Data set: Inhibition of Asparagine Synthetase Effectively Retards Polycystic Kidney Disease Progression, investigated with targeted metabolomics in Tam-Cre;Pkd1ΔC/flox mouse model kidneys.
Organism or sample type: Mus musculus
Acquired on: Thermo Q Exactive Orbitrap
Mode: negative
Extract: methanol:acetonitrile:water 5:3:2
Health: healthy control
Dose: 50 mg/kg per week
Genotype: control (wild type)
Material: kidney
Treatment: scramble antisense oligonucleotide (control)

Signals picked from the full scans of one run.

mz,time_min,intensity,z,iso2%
429.286,2.48,2.2e5,-,-
680.478,2.48,6.5e4,-,-
271.228,2.48,5.2e5,1,-
299.202,2.48,4.5e5,-,-
629.497,2.48,2.4e5,1,-
531.391,2.48,1.6e5,-,-
341.270,2.48,1.3e5,-,-
393.313,2.48,8.6e4,-,-
605.408,2.48,7.5e4,-,-
601.524,2.48,7.0e4,-,-
571.348,2.48,6.0e4,-,-
555.481,2.49,5.7e5,1,-
213.150,2.49,8.1e4,-,-
185.046,2.49,6.7e4,-,-
862.433,2.49,6.4e4,-,-
136.863,2.49,1.9e5,-,-
389.282,2.49,1.1e5,-,-
160.943,2.49,8.7e4,-,-
521.387,2.49,7.0e4,-,-
189.040,2.49,6.6e4,-,-
185.118,2.49,6.2e4,-,-
327.254,2.50,1.3e5,-,-
84.724,2.50,1.3e5,-,-
103.040,2.50,7.8e4,-,-
287.994,2.50,6.8e4,-,-
118.925,2.50,5.9e4,-,-
528.273,2.51,6.3e5,1,-
404.328,2.51,6.9e4,-,-
341.196,2.51,6.7e4,-,-
194.906,2.51,6.5e4,-,-
543.481,2.51,4.7e5,-,-
793.503,2.52,7.2e5,1,-
594.376,2.52,1.9e5,-,-
631.513,2.52,1.9e5,1,-
389.331,2.52,2.4e5,-,-
97.328,2.52,2.4e5,-,-
476.278,2.52,2.3e5,-,-
160.937,2.52,1.7e5,-,-
298.247,2.52,1.4e5,-,-
459.351,2.52,1.2e5,-,-
893.555,2.52,9.7e4,-,-
614.563,2.52,8.4e4,-,-
92.614,2.52,8.4e4,-,-
471.264,2.52,8.1e4,-,-
526.294,2.52,7.5e4,-,-
305.192,2.52,6.3e4,-,-
239.060,2.53,6.5e5,-,-
867.539,2.53,3.8e5,1,-
223.028,2.53,2.3e5,-,-
581.497,2.53,2.2e5,-,-
165.041,2.53,1.7e5,-,-
437.291,2.53,1.7e5,-,-
846.614,2.53,1.2e5,-,-
375.280,2.53,9.6e4,-,-
389.341,2.53,8.5e4,-,-
315.145,2.53,7.0e4,-,-
451.325,2.53,6.5e4,-,-
585.529,2.53,1.7e5,-,-
612.386,2.53,1.1e5,-,-
240.059,2.53,8.4e4,-,-
241.057,2.53,7.6e4,-,-
735.480,2.53,6.7e4,-,-
487.419,2.53,6.6e4,-,-
477.281,2.54,1.0e5,-,-
124.007,2.54,8.9e4,-,-
461.349,2.54,8.6e4,-,-
171.066,2.54,7.5e4,-,-
285.083,2.54,6.4e4,-,-
724.988,2.54,6.3e4,-,-
297.244,2.54,6.3e5,-,-
871.534,2.54,5.0e5,1,-
627.539,2.54,1.6e5,-,-
687.578,2.54,1.1e5,-,-
361.259,2.54,1.0e5,-,-
551.362,2.54,9.5e4,-,-
785.534,2.54,7.6e4,-,-
600.204,2.54,7.3e4,-,-
393.287,2.54,7.2e4,-,-
613.560,2.55,1.6e5,-,-
375.278,2.55,1.3e5,-,-
342.173,2.55,9.0e4,-,-
688.582,2.55,8.6e4,-,-
185.082,2.55,8.5e4,-,-
241.108,2.55,8.2e4,-,-
792.531,2.55,8.1e4,-,-
865.579,2.55,7.7e4,-,-
241.217,2.55,7.3e4,-,-
301.129,2.55,6.9e4,-,-
74.025,2.55,6.3e4,-,-
387.294,2.55,1.2e5,-,-
199.061,2.55,9.2e4,-,-
390.295,2.55,7.6e4,-,-
342.247,2.55,6.5e4,-,-
339.291,2.56,3.9e5,1,-
166.994,2.56,3.2e5,-,-
99.926,2.56,3.1e5,-,-
159.066,2.56,2.2e5,-,-
805.579,2.56,1.0e5,-,-
669.298,2.56,9.6e4,-,-
114.020,2.56,9.6e4,-,-
161.046,2.56,7.5e4,-,-
591.321,2.56,7.3e4,-,-
115.051,2.56,6.8e4,-,-
486.273,2.56,6.5e4,-,-
715.511,2.56,6.2e4,-,-
135.895,2.56,4.9e5,-,-
97.328,2.56,2.4e5,-,-
143.071,2.56,1.6e5,-,-
101.024,2.56,1.5e5,-,-
137.892,2.56,1.4e5,-,-
187.098,2.56,1.3e5,-,-
443.301,2.56,1.0e5,-,-
712.491,2.56,1.0e5,-,-
614.562,2.56,8.6e4,-,-
563.249,2.56,7.4e4,-,-
820.562,2.56,6.2e4,-,-
269.212,2.56,6.1e4,-,-
366.222,2.56,5.3e5,-,-
259.082,2.56,1.0e5,-,-
677.449,2.56,9.6e4,-,-
243.124,2.56,8.8e4,-,-
481.302,2.56,8.5e4,-,-
839.563,2.56,8.3e4,-,-
103.040,2.56,8.0e4,-,-
245.067,2.56,7.9e4,-,-
679.547,2.56,7.6e4,-,-
203.056,2.56,6.6e4,-,-
750.535,2.56,6.4e4,-,-
903.525,2.57,8.6e4,-,-
521.397,2.57,8.4e4,-,-
607.513,2.57,4.6e5,1,-
385.100,2.57,3.7e5,-,-
325.079,2.57,2.1e5,-,-
146.035,2.57,1.1e5,-,-
185.118,2.57,6.3e4,-,-
413.291,2.58,1.6e5,-,-
173.082,2.58,1.7e5,-,-
681.297,2.58,1.5e5,-,-
633.437,2.58,1.1e5,-,-
95.952,2.58,6.5e4,-,-
809.516,2.58,6.4e4,-,-
695.312,2.59,3.1e5,1,-
136.863,2.59,2.6e5,-,-
132.900,2.59,1.8e5,-,-
101.062,2.59,1.4e5,-,-
283.243,2.59,1.2e5,-,-
698.286,2.59,1.2e5,-,-
753.227,2.59,1.2e5,-,-
227.092,2.59,7.2e4,-,-
389.345,2.59,7.2e4,-,-
801.625,2.59,2.8e5,1,-
171.103,2.59,2.7e5,-,-
73.059,2.59,1.0e5,-,-
735.506,2.59,8.1e4,-,-
723.497,2.59,8.1e4,-,-
389.273,2.59,7.6e4,-,-
723.981,2.59,6.6e4,2,-
83.025,2.60,5.4e5,-,-
423.221,2.60,1.1e5,-,-
279.127,2.60,6.0e4,-,-
99.926,2.60,2.9e5,-,-
913.563,2.60,7.3e4,-,-
569.329,2.60,5.9e4,-,-
569.497,2.60,3.0e5,1,-
101.062,2.60,2.6e5,-,-
101.173,2.60,1.3e5,-,-
671.565,2.60,1.0e5,-,-
443.259,2.60,7.9e4,-,-
580.360,2.60,7.8e4,-,-
761.496,2.60,6.7e4,-,-
903.525,2.60,6.6e4,-,-
355.286,2.61,7.0e4,-,-
217.108,2.61,6.9e4,-,-
299.259,2.61,2.0e5,-,-
129.019,2.61,1.5e5,-,-
273.134,2.61,9.1e4,-,-
369.268,2.61,7.8e4,-,-
521.387,2.61,7.6e4,-,-
194.049,2.62,1.4e5,-,-
157.087,2.62,1.4e5,-,-
780.518,2.62,1.4e5,-,-
796.521,2.62,1.3e5,-,-
419.320,2.62,7.7e4,-,-
160.943,2.62,9.2e4,-,-
160.038,2.62,7.6e4,-,-
445.336,2.62,7.0e4,-,-
526.204,2.62,6.0e4,-,-
611.329,2.63,6.5e4,-,-
869.555,2.63,3.7e5,-,-
845.545,2.63,1.7e5,-,-
241.217,2.63,1.6e5,-,-
413.291,2.63,1.3e5,-,-
375.277,2.63,1.1e5,-,-
285.244,2.63,8.1e4,-,-
750.536,2.63,6.8e4,-,-
174.049,2.63,6.3e4,-,-
873.458,2.63,6.3e4,-,-
571.513,2.64,7.8e4,-,-
585.364,2.64,1.7e5,-,-
389.335,2.64,1.0e5,-,-
389.281,2.64,8.0e4,-,-
871.561,2.64,7.7e4,-,-
265.217,2.65,1.7e5,-,-
536.406,2.65,8.8e4,-,-
222.125,2.65,8.4e4,-,-
618.485,2.65,6.3e4,-,-
297.243,2.65,2.1e5,-,-
397.332,2.65,1.7e5,-,-
375.278,2.65,1.2e5,-,-
313.239,2.65,1.0e5,-,-
680.478,2.65,7.2e4,-,-
725.996,2.65,7.0e4,-,-
339.233,2.65,6.8e4,-,-
353.306,2.65,6.8e4,-,-
451.325,2.65,6.0e4,-,-
98.395,2.65,3.5e5,-,-
535.413,2.65,2.2e5,-,-
870.559,2.65,2.0e5,-,-
792.531,2.65,8.5e4,-,-
704.568,2.65,6.8e4,-,-
486.274,2.65,6.8e4,-,-
718.482,2.66,1.2e5,-,-
277.184,2.66,6.6e4,-,-
128.960,2.66,7.4e4,-,-
98.507,2.67,7.0e5,-,-
83.025,2.67,6.1e5,-,-
106.041,2.67,5.9e5,-,-
795.518,2.67,2.6e5,-,-
828.576,2.67,8.6e4,-,-
389.340,2.67,6.9e4,-,-
701.594,2.68,3.6e5,-,-
443.302,2.68,1.1e5,-,-
538.377,2.68,9.6e4,-,-
131.035,2.68,8.6e4,-,-
777.625,2.68,2.8e5,1,-
607.473,2.68,2.0e5,-,-
293.179,2.68,1.6e5,-,-
399.221,2.68,1.4e5,-,-
70.392,2.68,1.3e5,-,-
678.553,2.68,7.0e4,-,-
339.210,2.69,5.9e5,1,33
72.993,2.69,1.0e5,-,-
241.108,2.69,6.5e4,-,-
75.808,2.69,6.1e4,-,-
273.207,2.69,1.2e5,-,-
309.174,2.69,1.1e5,-,-
457.317,2.69,7.3e4,-,-
99.926,2.69,4.8e5,-,-
702.597,2.69,2.2e5,-,-
299.259,2.69,1.9e5,-,-
199.007,2.69,1.6e5,-,-
588.342,2.69,1.4e5,-,-
719.466,2.69,1.3e5,-,-
723.479,2.69,1.3e5,-,-
794.531,2.69,9.3e4,-,-
133.992,2.69,8.6e4,-,-
99.020,2.69,6.1e4,-,-
790.539,2.70,6.1e5,1,-
98.618,2.70,5.6e5,-,-
429.213,2.70,5.3e5,-,-
248.080,2.70,4.3e5,-,-
236.096,2.70,3.9e5,-,-
221.390,2.70,2.8e5,-,-
886.507,2.70,2.8e5,-,-
94.981,2.70,2.8e5,-,-
136.863,2.70,2.3e5,-,-
159.942,2.70,2.1e5,-,-
807.519,2.70,2.1e5,-,-
160.937,2.70,1.7e5,-,-
886.626,2.70,1.7e5,-,-
241.072,2.70,1.6e5,-,-
85.949,2.70,1.5e5,-,-
221.640,2.70,1.4e5,-,-
313.165,2.70,1.3e5,-,-
849.565,2.70,1.3e5,-,-
704.569,2.70,1.2e5,-,-
734.477,2.70,1.1e5,-,-
367.272,2.70,8.2e4,-,-
194.906,2.70,7.5e4,-,-
85.030,2.70,6.5e4,-,-
80.917,2.70,6.3e5,-,-
159.939,2.70,6.0e5,-,-
88.004,2.70,4.7e5,-,-
180.034,2.70,4.1e5,-,-
429.108,2.70,4.1e5,-,-
823.549,2.70,4.0e5,-,-
789.507,2.70,3.1e5,1,-
847.533,2.70,1.2e5,-,-
465.084,2.70,1.1e5,-,-
591.321,2.70,1.1e5,-,-
279.127,2.70,9.0e4,-,-
126.936,2.70,8.7e4,-,-
168.989,2.70,8.7e4,-,-
669.298,2.70,7.9e4,-,-
405.286,2.70,7.5e4,-,-
156.945,2.71,2.9e5,-,-
659.544,2.71,2.1e5,-,-
781.502,2.71,1.4e5,-,-
801.557,2.71,9.2e4,-,-
713.494,2.71,9.0e4,-,-
761.534,2.71,7.9e4,-,-
513.366,2.71,6.8e4,-,-
135.043,2.71,6.6e4,-,-
137.987,2.71,1.2e5,-,-
66.010,2.71,1.0e5,-,-
221.082,2.71,8.5e4,-,-
393.287,2.71,6.0e4,-,-
719.487,2.72,7.3e5,1,-
265.148,2.72,6.4e5,1,-
312.172,2.72,4.7e5,-,-
784.522,2.72,4.7e5,-,-
693.471,2.72,2.7e5,-,-
97.328,2.72,2.1e5,-,-
694.474,2.72,2.1e5,-,-
136.863,2.72,1.9e5,-,-
128.035,2.72,1.2e5,-,-
196.029,2.72,1.2e5,-,-
839.564,2.72,1.2e5,-,-
213.077,2.72,1.2e5,-,-
744.498,2.72,1.1e5,-,-
725.495,2.72,1.1e5,-,-
825.563,2.72,1.1e5,-,-
403.289,2.72,1.0e5,-,-
119.933,2.72,1.0e5,-,-
913.573,2.72,9.7e4,-,-
512.290,2.72,9.5e4,-,-
592.364,2.72,9.1e4,-,-
680.478,2.72,8.8e4,-,-
837.543,2.72,7.1e4,-,-
509.261,2.72,7.0e4,-,-
215.056,2.73,1.1e5,-,-
185.118,2.73,8.5e4,-,-
299.149,2.73,7.9e4,-,-
159.030,2.73,7.7e4,-,-
723.981,2.73,6.8e4,-,-
327.180,2.73,6.3e4,-,-
152.002,2.73,1.2e5,-,-
143.035,2.73,8.4e4,-,-
671.466,2.73,7.3e4,-,-
169.051,2.73,6.9e4,-,-
249.078,2.73,6.8e4,-,-
457.317,2.74,2.9e5,-,-
297.244,2.74,2.4e5,-,-
259.082,2.74,1.1e5,-,-
673.482,2.74,9.1e4,-,-
341.270,2.74,6.0e4,-,-
134.047,2.74,1.0e5,-,-
271.228,2.74,6.5e4,-,-
727.610,2.74,2.6e5,1,-
284.268,2.74,1.2e5,-,-
136.863,2.75,2.0e5,-,-
415.325,2.75,1.6e5,-,-
301.217,2.75,1.5e5,-,-
65.015,2.75,1.5e5,-,-
349.205,2.75,1.1e5,-,-
239.023,2.75,1.0e5,-,-
526.294,2.75,8.7e4,-,-
366.222,2.75,8.5e4,-,-
299.223,2.75,7.5e4,-,-
341.196,2.75,6.4e4,-,-
580.361,2.75,6.2e4,-,-
559.422,2.75,6.0e4,-,-
151.040,2.75,8.0e4,-,-
217.072,2.76,8.5e4,-,-
375.278,2.76,1.5e5,-,-
130.944,2.76,1.5e5,-,-
365.247,2.76,1.3e5,-,-
611.329,2.76,1.0e5,-,-
387.294,2.76,8.0e4,-,-
390.295,2.77,9.8e4,-,-
536.406,2.77,8.2e4,-,-
487.419,2.77,6.4e4,-,-
369.268,2.77,6.1e4,-,-
783.519,2.77,5.9e5,-,-
767.514,2.77,2.4e5,-,-
724.486,2.77,9.0e4,-,-
794.529,2.77,7.6e4,-,-
339.327,2.78,2.3e5,-,-
96.009,2.78,7.2e4,-,-
793.534,2.78,7.0e4,-,-
441.341,2.78,2.0e5,-,-
160.937,2.78,1.6e5,-,-
613.396,2.78,9.1e4,-,-
69.808,2.78,8.4e4,-,-
194.906,2.78,8.2e4,-,-
850.561,2.78,7.8e4,-,-
365.225,2.78,6.9e4,-,-
637.559,2.78,6.7e4,-,-
766.511,2.78,6.9e5,-,-
771.518,2.78,6.2e5,-,-
753.625,2.78,5.5e5,1,-
537.384,2.78,4.0e5,1,-
375.221,2.78,3.3e5,-,-
67.726,2.78,3.0e5,-,-
559.473,2.78,2.4e5,1,-
315.210,2.78,2.3e5,-,-
659.544,2.78,2.3e5,1,-
476.278,2.78,2.2e5,-,-
82.834,2.78,1.6e5,-,-
325.238,2.78,1.5e5,-,-
